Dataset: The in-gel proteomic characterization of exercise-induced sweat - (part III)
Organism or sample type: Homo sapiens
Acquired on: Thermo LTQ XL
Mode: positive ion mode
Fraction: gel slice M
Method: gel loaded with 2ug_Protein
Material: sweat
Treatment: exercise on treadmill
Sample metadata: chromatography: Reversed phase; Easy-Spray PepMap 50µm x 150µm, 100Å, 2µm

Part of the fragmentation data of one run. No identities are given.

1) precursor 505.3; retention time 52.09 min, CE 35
487.1 (100), 281.1 (67), 283.2 (52), 417.0 (35), 371.1 (35), 282.3 (34), 429.4 (33), 447.3 (33), 445.7 (28), 488.0 (28), 486.4 (20), 331.3 (16), 389.5 (16), 473.1 (15), 469.2 (15), 411.1 (15), 387.4 (15), 313.4 (13), 415.5 (12), 342.9 (11), 221.2 (11), 489.2 (10), 505.0 (10), 391.0 (10), 459.0 (9), 484.9 (9), 430.4 (7), 273.1 (7), 464.2 (7), 329.4 (7), 332.3 (6), 341.9 (6), 467.3 (6), 461.1 (6), 377.1 (6), 372.1 (6)

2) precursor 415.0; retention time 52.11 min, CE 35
327.0 (100), 397.0 (15), 344.7 (13), 396.2 (7), 320.9 (6), 399.2 (5), 301.1 (3), 356.0 (2), 371.3 (2)

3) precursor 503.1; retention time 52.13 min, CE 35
281.2 (100), 415.0 (31), 485.1 (28), 341.0 (14), 298.7 (12), 221.0 (9), 484.3 (8), 444.0 (5), 389.1 (4), 482.6 (4), 443.0 (4), 467.0 (4), 486.1 (3), 502.8 (3), 456.1 (3), 459.2 (3), 409.2 (3), 457.1 (3), 462.0 (2), 264.9 (2)

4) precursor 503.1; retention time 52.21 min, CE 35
281.0 (100), 415.1 (34), 485.1 (27), 484.2 (15), 341.2 (11), 298.7 (8), 221.2 (6), 265.1 (5), 409.0 (5), 462.0 (4), 486.0 (3), 467.0 (3), 444.1 (3), 483.1 (3), 456.9 (3), 367.2 (3), 465.0 (3), 371.1 (3), 358.8 (3), 503.2 (2), 388.0 (2), 388.9 (2)

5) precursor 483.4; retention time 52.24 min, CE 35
465.0 (100), 175.0 (33), 423.8 (28), 369.0 (26), 290.9 (23), 389.1 (21), 442.0 (21), 466.0 (18), 233.4 (17), 463.1 (14), 390.0 (13), 232.7 (13), 425.1 (12), 447.4 (12), 436.9 (12), 439.3 (12), 347.0 (9), 438.3 (8), 348.7 (8), 453.2 (7), 387.2 (6), 407.2 (6), 280.9 (6), 357.0 (5), 483.2 (5), 385.2 (5), 409.2 (5), 354.2 (4), 365.2 (4), 351.4 (4), 398.2 (4), 411.3 (4), 415.2 (4), 466.9 (4), 448.3 (4), 472.7 (4)

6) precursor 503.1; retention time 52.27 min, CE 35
281.1 (100), 415.2 (24), 485.2 (23), 341.1 (15), 484.4 (9), 221.2 (8), 486.2 (8), 298.9 (6), 462.0 (6), 443.2 (5), 482.2 (4), 298.2 (4), 458.8 (3), 503.0 (3), 457.2 (3), 367.3 (3), 467.2 (3), 409.1 (3), 444.0 (3), 456.3 (3), 388.2 (2), 297.0 (2), 474.7 (2)

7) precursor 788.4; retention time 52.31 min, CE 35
771.2 (100), 459.3 (54), 769.9 (44), 357.4 (29), 728.9 (25), 753.4 (12), 742.0 (10), 767.2 (9), 660.9 (8), 401.4 (7), 752.0 (7), 674.1 (7), 415.4 (7), 709.8 (6), 713.8 (5), 768.2 (5), 745.7 (5), 755.0 (4), 533.6 (4), 664.0 (4), 652.1 (4), 669.1 (4), 577.5 (4), 732.6 (4), 383.4 (4), 727.5 (4), 239.1 (3), 670.5 (3), 709.1 (3), 665.5 (3), 359.3 (3), 550.2 (3), 532.6 (3), 286.4 (3), 630.6 (3), 653.0 (3)

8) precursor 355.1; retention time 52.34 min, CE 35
267.0 (100), 284.9 (17), 339.2 (5), 337.1 (5)

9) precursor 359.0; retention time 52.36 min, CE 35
341.1 (100), 270.0 (21), 340.4 (19), 269.1 (14), 358.8 (10), 327.0 (10), 271.1 (7), 296.3 (7), 268.0 (6), 288.0 (6), 317.9 (6), 338.9 (5), 315.2 (5), 264.8 (5), 314.2 (4), 342.2 (4), 313.1 (3), 300.2 (3), 295.6 (3), 343.3 (2), 298.4 (2), 245.0 (2), 318.7 (2), 297.1 (2), 287.0 (2), 301.3 (2)

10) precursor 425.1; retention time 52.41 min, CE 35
379.1 (100), 407.1 (22), 353.2 (21), 365.7 (9), 406.4 (9), 331.0 (6), 383.8 (6), 424.7 (4), 288.9 (3), 400.9 (3), 408.1 (3), 367.0 (3), 405.2 (3), 311.1 (3), 380.2 (3), 310.0 (2)

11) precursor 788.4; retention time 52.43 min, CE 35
770.0 (100), 771.2 (83), 673.9 (52), 752.7 (40), 729.0 (31), 652.2 (20), 725.2 (19), 742.5 (18), 682.6 (13), 757.2 (12), 712.1 (12), 752.0 (11), 710.7 (11), 491.3 (8), 728.1 (8), 743.9 (8), 510.5 (8), 606.5 (7), 761.6 (7), 763.1 (7), 662.6 (7), 380.2 (7), 401.2 (7), 737.7 (7), 772.4 (6), 620.3 (6), 521.3 (6), 720.7 (6), 513.8 (6), 730.5 (6), 759.7 (5), 458.6 (5), 692.2 (5), 459.4 (5), 667.7 (5), 545.3 (5)

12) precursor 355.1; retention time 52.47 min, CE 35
267.1 (100), 284.9 (19), 339.1 (5), 337.0 (5)

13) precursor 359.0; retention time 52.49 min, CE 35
341.0 (100), 269.1 (19), 270.1 (19), 327.0 (9), 271.2 (9), 268.0 (8), 358.8 (7), 339.1 (6), 318.1 (4), 265.1 (4), 287.8 (4), 315.1 (3), 314.1 (3), 300.2 (3), 342.0 (3), 272.4 (3), 313.2 (3), 299.4 (3), 323.1 (3), 331.2 (3), 296.2 (2), 177.1 (2), 311.6 (2)

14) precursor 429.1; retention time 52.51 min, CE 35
341.0 (100), 358.6 (11), 411.0 (7), 318.9 (6), 410.1 (4)

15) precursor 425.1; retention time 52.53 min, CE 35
379.2 (100), 407.0 (58), 353.1 (22), 406.3 (18), 384.0 (12), 331.0 (12), 365.2 (12), 407.9 (10), 405.0 (10), 366.0 (9), 381.3 (8), 424.8 (6), 310.2 (5), 311.1 (5), 380.1 (4), 383.2 (4), 312.2 (4), 389.2 (4), 288.2 (3), 297.3 (3), 422.9 (3), 398.7 (3), 404.1 (3), 159.0 (3), 361.7 (3), 385.0 (3), 336.2 (3), 351.4 (3), 332.0 (3), 396.2 (3), 286.9 (3), 327.1 (2), 367.0 (2), 393.9 (2), 345.1 (2), 363.3 (2)

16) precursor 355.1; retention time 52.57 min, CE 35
267.0 (100), 284.9 (14), 339.1 (4), 337.2 (4)

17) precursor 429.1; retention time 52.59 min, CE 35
341.0 (100), 358.8 (8), 411.1 (6), 319.1 (6), 358.0 (5), 410.3 (4), 370.0 (3)

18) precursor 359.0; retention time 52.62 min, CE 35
341.0 (100), 270.0 (15), 269.1 (12), 271.0 (6), 327.2 (5), 359.0 (5), 339.2 (4), 342.1 (4), 287.1 (4), 315.1 (3), 268.2 (3), 296.2 (3), 299.2 (3), 299.9 (3), 288.3 (3), 322.9 (3), 318.0 (3), 312.7 (2), 272.2 (2), 314.3 (2), 343.0 (2)

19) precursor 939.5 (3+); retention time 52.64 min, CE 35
920.7 (100), 921.6 (84), 891.3 (38), 924.8 (35), 880.2 (33), 1074.5 (28), 700.4 (27), 1052.3 (25), 1169.8 (25), 825.3 (24), 1353.0 (24), 582.2 (23), 895.6 (22), 1069.5 (22), 838.2 (21), 875.6 (21), 669.5 (20), 1451.9 (19), 1810.3 (19), 1536.9 (18), 1364.7 (18), 1168.9 (18), 1157.8 (16), 576.6 (16), 1118.9 (16), 905.9 (16), 929.7 (15), 526.6 (15), 1258.7 (15), 1463.6 (15), 1125.4 (15), 1220.5 (14), 710.6 (14), 765.2 (14), 910.8 (13), 892.3 (13)

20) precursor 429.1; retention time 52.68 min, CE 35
341.0 (100), 358.6 (12), 411.1 (8), 318.9 (5), 410.3 (4), 357.6 (2)

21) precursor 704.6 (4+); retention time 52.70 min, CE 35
687.2 (100), 824.7 (88), 585.1 (65), 645.9 (63), 732.6 (58), 686.5 (52), 676.9 (50), 641.8 (42), 667.3 (40), 874.2 (38), 768.0 (34), 733.4 (31), 768.8 (30), 684.4 (30), 669.2 (26), 685.1 (25), 590.1 (24), 682.6 (24), 591.1 (22), 875.3 (21), 960.3 (19), 909.8 (19), 897.2 (19), 591.9 (19), 527.1 (19), 526.4 (18), 568.5 (17), 670.6 (16), 569.4 (16), 857.4 (15), 659.1 (14), 535.8 (14), 627.5 (13), 562.0 (13), 825.5 (13), 890.5 (13)

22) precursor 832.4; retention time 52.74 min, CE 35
815.4 (100), 503.4 (73), 813.8 (73), 814.8 (55), 357.3 (42), 772.8 (38), 800.7 (36), 717.8 (32), 797.4 (28), 459.2 (23), 769.2 (17), 753.4 (17), 355.4 (17), 809.7 (16), 786.1 (14), 812.1 (14), 732.4 (13), 756.6 (13), 771.4 (12), 805.5 (11), 676.5 (11), 281.0 (10), 760.6 (10), 638.9 (9), 699.8 (9), 695.4 (9), 735.6 (9), 704.1 (9), 819.2 (8), 512.9 (8), 401.4 (8), 783.6 (8), 811.4 (7), 619.7 (7), 604.1 (7), 554.4 (7)

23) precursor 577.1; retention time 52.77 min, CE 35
559.3 (100), 558.5 (68), 355.1 (59), 518.0 (40), 281.1 (39), 221.2 (35), 463.1 (30), 483.1 (27), 415.2 (24), 516.9 (22), 267.1 (21), 541.1 (20), 489.2 (19), 557.1 (15), 441.1 (15), 531.2 (14), 533.2 (14), 568.6 (14), 532.4 (13), 560.1 (11), 521.7 (8), 351.9 (8), 540.1 (8), 539.2 (8), 567.6 (8), 545.6 (8), 535.1 (7), 547.3 (7), 461.5 (7), 362.9 (7), 551.1 (6), 514.0 (6), 529.3 (6), 535.9 (6), 543.1 (6), 474.6 (6)

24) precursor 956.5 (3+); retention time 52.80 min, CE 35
1255.8 (100), 938.5 (56), 1125.1 (42), 935.9 (34), 1678.1 (32), 1044.2 (28), 914.1 (27), 755.4 (26), 914.8 (24), 632.4 (21), 842.1 (21), 1199.3 (20), 929.3 (18), 1149.3 (18), 1038.8 (17), 874.1 (16), 1678.7 (15), 934.3 (14), 357.4 (13), 1247.0 (12), 833.5 (12), 786.3 (12), 890.2 (12), 1149.9 (11), 594.2 (11), 806.1 (11), 1004.6 (10), 961.6 (10), 1480.7 (9), 1360.6 (8), 895.1 (8), 898.5 (8), 927.6 (8), 910.5 (7), 468.4 (7), 876.4 (7)

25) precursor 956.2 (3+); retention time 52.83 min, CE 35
1255.8 (100), 1199.3 (71), 938.4 (27), 839.6 (22), 1256.7 (22), 1189.6 (20), 1190.6 (18), 782.9 (16), 939.5 (16), 357.4 (14), 921.1 (14), 1360.8 (14), 1677.7 (13), 890.4 (11), 833.4 (10), 922.3 (10), 925.8 (10), 1200.2 (10), 1304.0 (9), 1251.3 (9), 1070.6 (8), 889.3 (8), 942.8 (8), 470.5 (7), 868.1 (7), 936.4 (7), 1090.9 (7), 842.2 (7), 1331.8 (6), 843.2 (6), 1679.0 (6), 720.1 (6), 781.9 (6), 930.0 (6), 1058.5 (5), 682.4 (5)

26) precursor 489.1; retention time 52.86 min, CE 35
401.0 (100), 470.5 (20), 471.2 (15), 429.2 (6), 447.7 (6), 430.2 (6), 453.1 (5), 418.9 (4), 469.2 (4), 375.1 (4), 443.0 (3), 374.1 (3), 444.9 (3), 417.9 (3), 472.2 (3), 446.6 (3), 468.5 (3), 376.6 (2), 479.6 (2), 395.1 (2), 362.3 (2), 444.1 (2), 451.0 (2)

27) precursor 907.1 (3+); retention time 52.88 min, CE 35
888.6 (100), 966.8 (72), 929.0 (60), 1009.8 (54), 1023.4 (50), 1029.6 (45), 1083.6 (45), 1148.6 (42), 999.7 (42), 1138.6 (41), 866.8 (40), 851.7 (40), 642.4 (38), 870.7 (38), 928.3 (35), 804.4 (35), 862.1 (33), 787.9 (33), 988.9 (33), 972.4 (31), 993.4 (31), 1091.0 (31), 771.2 (30), 793.0 (30), 957.2 (29), 1071.4 (29), 1194.6 (27), 1202.1 (26), 988.0 (25), 879.9 (24), 883.6 (24), 875.5 (23), 1251.8 (23), 847.5 (22), 837.6 (20), 578.3 (20)

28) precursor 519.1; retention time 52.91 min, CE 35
501.1 (100), 281.1 (55), 500.2 (34), 477.9 (34), 404.9 (25), 424.9 (22), 460.0 (18), 459.3 (16), 429.4 (15), 503.0 (15), 502.1 (13), 482.9 (12), 475.4 (11), 498.3 (9), 480.5 (9), 347.3 (9), 473.2 (8), 476.5 (7), 519.1 (6), 298.0 (6), 489.2 (6), 445.1 (6), 371.1 (6), 516.4 (6), 499.1 (6), 510.4 (6), 349.3 (5), 474.4 (5), 287.0 (5), 389.1 (5), 491.2 (5), 382.8 (5), 495.6 (5), 458.5 (5), 447.6 (5), 295.1 (4)

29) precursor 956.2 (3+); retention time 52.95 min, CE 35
1255.7 (100), 1678.2 (49), 911.8 (39), 1199.3 (33), 1243.8 (29), 1216.4 (27), 897.0 (27), 910.0 (26), 938.0 (24), 912.6 (22), 1208.9 (21), 934.8 (20), 1188.1 (19), 379.9 (19), 928.6 (19), 839.7 (18), 933.7 (18), 913.3 (17), 926.1 (16), 707.0 (16), 1117.7 (16), 1190.3 (16), 357.1 (14), 1069.8 (14), 842.3 (14), 891.9 (14), 783.2 (13), 711.2 (13), 1256.7 (13), 833.8 (13), 554.0 (13), 1340.3 (13), 919.8 (12), 1213.4 (12), 889.3 (12), 766.5 (12)

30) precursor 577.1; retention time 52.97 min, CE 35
559.1 (100), 462.8 (54), 558.2 (53), 517.7 (45), 355.1 (27), 221.1 (23), 281.0 (22), 530.9 (22), 415.1 (21), 560.2 (20), 483.0 (20), 567.8 (15), 541.2 (13), 489.1 (12), 505.0 (11), 540.5 (11), 311.3 (10), 556.7 (9), 539.3 (8), 568.5 (8), 457.4 (8), 500.0 (7), 400.9 (7), 267.1 (6), 372.8 (6), 549.0 (6), 487.3 (6), 421.3 (6), 548.3 (5), 265.2 (5), 298.9 (5), 269.0 (5), 397.1 (5), 533.2 (5), 433.1 (5), 547.1 (5)

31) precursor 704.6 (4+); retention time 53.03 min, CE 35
687.2 (100), 768.5 (96), 686.3 (89), 874.5 (79), 732.6 (76), 824.9 (54), 857.9 (49), 677.0 (47), 641.5 (42), 646.2 (42), 526.4 (41), 645.5 (38), 890.6 (32), 584.7 (31), 568.9 (27), 619.1 (25), 658.9 (25), 590.4 (23), 591.1 (22), 960.5 (21), 961.4 (20), 585.4 (20), 535.5 (19), 449.4 (19), 684.2 (19), 910.0 (19), 663.7 (17), 792.2 (17), 568.1 (16), 669.4 (15), 790.6 (15), 668.6 (15), 611.0 (14), 678.1 (13), 589.0 (13), 733.5 (13)

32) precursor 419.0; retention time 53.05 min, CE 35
401.1 (100), 400.3 (34), 330.0 (29), 324.1 (22), 329.1 (12), 325.1 (12), 403.1 (10), 304.4 (10), 358.6 (9), 378.1 (7), 374.3 (7), 359.5 (7), 419.2 (7), 382.1 (6), 399.2 (6), 402.2 (6), 372.4 (5), 331.1 (5), 375.2 (5), 383.3 (5), 398.4 (4), 376.1 (4), 391.2 (4), 373.3 (3), 299.2 (3), 360.3 (3), 282.0 (3), 283.1 (3), 390.5 (2), 345.0 (2), 327.1 (2), 361.2 (2), 224.9 (2), 305.2 (2), 357.3 (2), 328.0 (2)

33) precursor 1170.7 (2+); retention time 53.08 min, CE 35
1799.0 (100), 918.0 (34), 1141.7 (30), 1900.0 (29), 934.5 (25), 1151.9 (24), 1152.9 (20), 1132.1 (20), 1069.6 (19), 1653.2 (18), 828.2 (18), 379.9 (17), 1637.2 (17), 975.7 (16), 1750.1 (15), 550.4 (15), 1593.0 (13), 549.2 (12), 1780.4 (11), 847.8 (11), 619.4 (11), 1405.5 (10), 884.6 (9), 1140.1 (9), 939.5 (9), 1122.6 (8), 1480.8 (8), 1056.3 (8), 778.5 (8), 1726.2 (8), 1058.3 (7), 1254.2 (7), 1143.0 (7), 1028.0 (7), 860.6 (7), 1389.2 (7)

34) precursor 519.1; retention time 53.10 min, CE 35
501.1 (100), 500.2 (47), 281.1 (41), 478.1 (30), 503.0 (26), 460.0 (25), 475.0 (24), 429.2 (22), 425.0 (21), 459.2 (19), 482.6 (16), 499.1 (13), 505.4 (12), 502.2 (11), 405.1 (10), 483.3 (9), 473.4 (9), 445.3 (9), 415.2 (9), 510.0 (6), 383.1 (6), 476.0 (6), 519.1 (6), 457.3 (5), 401.3 (5), 404.4 (5), 443.3 (5), 477.3 (5), 421.1 (5), 490.0 (5), 371.3 (5), 472.4 (4), 447.2 (4), 320.2 (4), 494.0 (4), 422.2 (4)

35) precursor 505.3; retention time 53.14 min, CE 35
487.2 (100), 281.1 (47), 283.2 (33), 417.2 (25), 282.2 (25), 391.1 (18), 447.5 (17), 371.3 (16), 410.9 (14), 445.7 (13), 461.3 (12), 486.2 (12), 485.0 (11), 446.7 (11), 448.4 (10), 300.0 (10), 505.0 (10), 429.2 (10), 458.8 (10), 469.2 (8), 459.5 (8), 489.2 (8), 343.2 (7), 416.3 (7), 488.4 (7), 463.9 (6), 430.0 (6), 415.1 (6), 363.2 (5), 412.0 (4), 298.8 (4), 267.3 (4), 409.1 (4), 476.5 (4), 495.5 (4), 300.7 (4)

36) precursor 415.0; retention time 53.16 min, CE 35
327.0 (100), 344.9 (14), 397.1 (9), 399.2 (6), 396.2 (5), 344.2 (2)

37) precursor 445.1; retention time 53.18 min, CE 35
429.1 (100), 427.0 (44), 341.0 (20), 385.9 (6), 351.3 (4), 409.2 (4), 331.0 (4), 385.1 (4), 425.2 (3), 444.8 (3), 400.6 (3), 398.5 (3), 358.0 (2)

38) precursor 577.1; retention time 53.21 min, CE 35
559.1 (100), 558.2 (47), 518.0 (31), 221.2 (27), 355.1 (26), 281.1 (24), 517.0 (23), 463.0 (18), 489.2 (17), 483.0 (17), 541.4 (16), 557.0 (16), 267.2 (15), 415.0 (14), 533.0 (14), 530.9 (13), 462.0 (12), 481.1 (12), 299.2 (11), 540.6 (10), 440.3 (8), 505.0 (8), 429.1 (8), 447.9 (7), 560.0 (6), 488.3 (6), 401.0 (6), 458.0 (6), 393.3 (6), 519.3 (6), 532.0 (6), 537.3 (5), 334.7 (5), 560.8 (5), 510.7 (5), 536.1 (5)

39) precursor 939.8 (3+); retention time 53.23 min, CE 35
1237.9 (100), 1070.8 (84), 1087.6 (71), 1236.6 (71), 877.5 (64), 1452.0 (54), 803.2 (51), 1348.4 (48), 925.4 (46), 711.7 (43), 716.3 (41), 922.5 (40), 1214.0 (38), 1168.8 (35), 1283.0 (35), 1352.9 (34), 631.4 (34), 912.3 (32), 1071.6 (32), 757.4 (31), 1125.9 (31), 535.9 (31), 1353.9 (30), 1037.7 (30), 1169.6 (30), 765.5 (29), 582.9 (28), 890.6 (28), 899.4 (27), 902.6 (27), 892.4 (27), 1536.3 (26), 921.1 (26), 849.6 (25), 641.9 (25), 1024.9 (25)

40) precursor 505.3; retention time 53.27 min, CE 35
486.9 (100), 283.1 (66), 281.1 (51), 417.1 (32), 391.1 (29), 488.3 (26), 447.2 (26), 282.1 (25), 461.1 (20), 463.9 (18), 446.1 (17), 469.1 (15), 411.0 (13), 484.7 (12), 459.2 (12), 485.4 (11), 448.3 (11), 429.0 (11), 343.0 (11), 371.2 (10), 433.1 (8), 492.3 (8), 489.5 (8), 430.8 (7), 223.3 (6), 273.2 (6), 331.3 (6), 445.3 (6), 429.9 (6), 420.4 (5), 221.2 (5), 393.2 (5), 372.3 (5), 313.5 (5), 298.9 (4), 403.2 (4)
